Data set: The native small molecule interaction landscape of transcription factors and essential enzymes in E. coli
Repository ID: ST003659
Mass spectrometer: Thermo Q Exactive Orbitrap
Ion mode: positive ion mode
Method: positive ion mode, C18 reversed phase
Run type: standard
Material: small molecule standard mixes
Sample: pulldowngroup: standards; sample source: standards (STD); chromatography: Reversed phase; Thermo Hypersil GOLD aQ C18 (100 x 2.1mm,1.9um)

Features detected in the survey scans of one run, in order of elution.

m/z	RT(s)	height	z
298.922	8	6.1e4	-
275.895	9	8.4e4	-
304.880	9	8.2e4	-
205.016	9	7.0e4	-
251.925	9	6.8e4	-
406.792	9	6.2e4	-
482.832	10	2.1e5	-
393.851	10	1.6e5	-
367.895	10	1.1e5	-
451.762	10	9.9e4	-
273.907	10	8.8e4	-
266.878	10	7.4e4	-
229.920	10	7.0e4	-
245.912	10	6.9e4	-
413.785	10	6.7e4	-
266.896	10	5.5e4	-
600.726	11	2.2e5	-
239.946	11	1.4e5	-
263.902	11	1.0e5	-
159.946	11	1.0e5	-
314.855	11	8.5e4	-
316.797	11	8.4e4	-
188.877	11	8.1e4	-
308.370	11	7.4e4	-
250.904	11	7.3e4	-
483.792	11	7.1e4	-
365.838	11	6.3e4	-
258.912	11	6.2e4	-
352.885	11	6.1e4	-
318.792	12	3.5e5	-
424.777	12	3.4e5	-
245.865	12	1.2e5	-
354.848	12	1.1e5	-
541.705	12	8.3e4	-
161.870	12	7.7e4	-
588.761	12	7.5e4	-
295.929	12	7.0e4	-
349.845	12	6.5e4	-
249.042	12	6.5e4	-
325.857	12	6.2e4	-
188.985	12	6.1e4	-
688.700	12	5.6e4	-
172.862	12	3.2e5	-
540.746	12	3.0e5	-
324.877	12	2.0e5	-
205.988	12	1.9e5	-
335.838	12	1.7e5	-
466.788	12	1.3e5	-
192.972	12	1.2e5	-
276.910	12	1.1e5	-
510.757	12	1.0e5	-
349.811	12	1.0e5	-
336.837	12	1.0e5	-
351.851	12	9.9e4	-
400.801	12	9.6e4	-
366.864	12	9.4e4	-
268.905	12	8.9e4	-
397.881	12	8.7e4	-
268.869	12	8.5e4	-
250.894	12	8.4e4	-
584.786	12	7.8e4	-
400.900	12	7.7e4	-
629.679	12	7.5e4	-
349.883	12	7.4e4	-
627.713	12	7.1e4	-
569.699	12	7.0e4	-
222.899	12	6.6e4	-
253.925	12	6.1e4	-
278.975	12	6.0e4	-
396.782	12	5.6e4	-
537.743	12	5.3e4	-
384.819	13	2.0e5	-
480.767	13	1.8e5	-
281.887	13	1.8e5	-
336.803	13	1.7e5	-
250.927	13	1.0e5	-
240.943	13	9.8e4	-
481.726	13	8.9e4	-
508.789	13	8.7e4	-
442.823	13	8.6e4	-
339.862	13	7.3e4	-
465.780	13	7.2e4	-
424.876	13	5.8e4	-
226.894	14	2.3e5	-
450.777	14	1.9e5	-
254.889	14	1.5e5	-
202.874	14	1.4e5	-
333.839	14	1.1e5	-
207.876	14	7.9e4	-
441.780	14	7.4e4	-
436.800	14	6.9e4	-
234.883	14	5.9e4	-
306.894	14	5.6e4	-
244.936	14	5.5e4	-
287.889	14	5.3e4	-
237.946	15	1.1e5	-
264.959	15	7.9e4	-
355.871	15	7.4e4	-
321.851	15	7.0e4	-
203.881	15	6.6e4	-
174.900	15	5.9e4	-
218.940	15	5.7e4	-
226.928	16	2.6e5	-
239.947	16	1.2e5	-
361.795	16	8.2e4	-
239.936	16	7.8e4	-
512.787	16	6.8e4	-
470.817	16	6.2e4	-
246.905	16	6.1e4	-
292.925	16	6.1e4	-
356.908	16	5.8e4	-
228.923	17	1.4e5	-
265.885	17	1.1e5	-
526.829	17	6.0e4	-
356.835	17	5.6e4	-
324.951	17	5.5e4	-
283.175	18	6.5e4	-
273.402	18	6.1e4	-
313.848	18	5.9e4	-
230.995	18	5.9e4	-
194.118	18	5.1e4	-
249.921	18	4.9e4	-
448.892	19	5.5e4	-
288.916	20	5.1e4	-
324.923	21	5.7e4	-
327.202	21	5.0e4	-
214.090	22	5.7e4	-
335.849	22	5.1e4	-
264.972	23	5.9e4	-
227.909	23	5.1e4	-
308.370	23	5.1e4	-
404.840	23	4.6e4	-
325.293	23	4.6e4	-
360.918	24	6.3e4	-
432.835	24	6.3e4	-
459.890	24	5.6e4	-
182.953	24	5.5e4	-
284.886	24	5.1e4	-
235.940	25	4.7e4	-
272.855	28	2.5e5	-
254.844	28	2.4e5	-
217.105	28	1.8e5	-
430.793	28	1.8e5	-
193.970	28	1.7e5	-
342.819	28	1.1e5	-
294.969	28	3.5e5	-
181.903	28	2.4e5	-
232.975	28	9.1e4	-
154.908	28	8.8e4	-
159.969	29	2.0e5	-
394.858	31	3.4e5	-
179.936	31	3.4e5	-
249.989	31	3.0e5	-
286.933	31	3.0e5	-
325.933	31	2.7e5	-
318.905	31	2.7e5	-
241.973	31	2.6e5	-
163.043	31	2.5e5	-
369.873	31	2.5e5	-
191.954	31	2.5e5	-
186.928	31	2.3e5	-
387.903	31	2.2e5	-
218.482	31	1.9e5	-
299.447	31	1.6e5	-
186.970	31	1.5e5	-
364.907	31	1.3e5	-
498.934	31	1.3e5	-
160.973	32	3.5e5	-
323.945	32	3.4e5	-
331.870	32	3.2e5	-
393.909	32	3.1e5	-
154.993	32	3.0e5	-
249.048	32	3.0e5	-
160.497	32	2.8e5	-
177.006	32	2.7e5	-
238.961	32	2.7e5	-
201.990	32	2.6e5	-
276.980	32	2.6e5	-
303.023	32	2.5e5	-
185.964	32	2.5e5	-
168.961	32	2.5e5	-
288.925	32	2.4e5	-
375.883	32	2.4e5	-
309.007	32	2.2e5	-
311.927	32	1.9e5	-
155.991	32	1.8e5	-
161.943	32	1.7e5	-
494.255	32	1.7e5	-
454.834	32	1.6e5	-
261.954	32	1.5e5	-
268.444	32	1.4e5	-
327.051	32	1.3e5	-
339.922	32	1.2e5	-
551.906	32	1.2e5	-
282.033	33	3.1e5	-
360.954	33	3.1e5	-
401.893	33	2.7e5	-
204.019	33	2.4e5	-
246.947	33	2.3e5	-
286.871	33	2.1e5	-
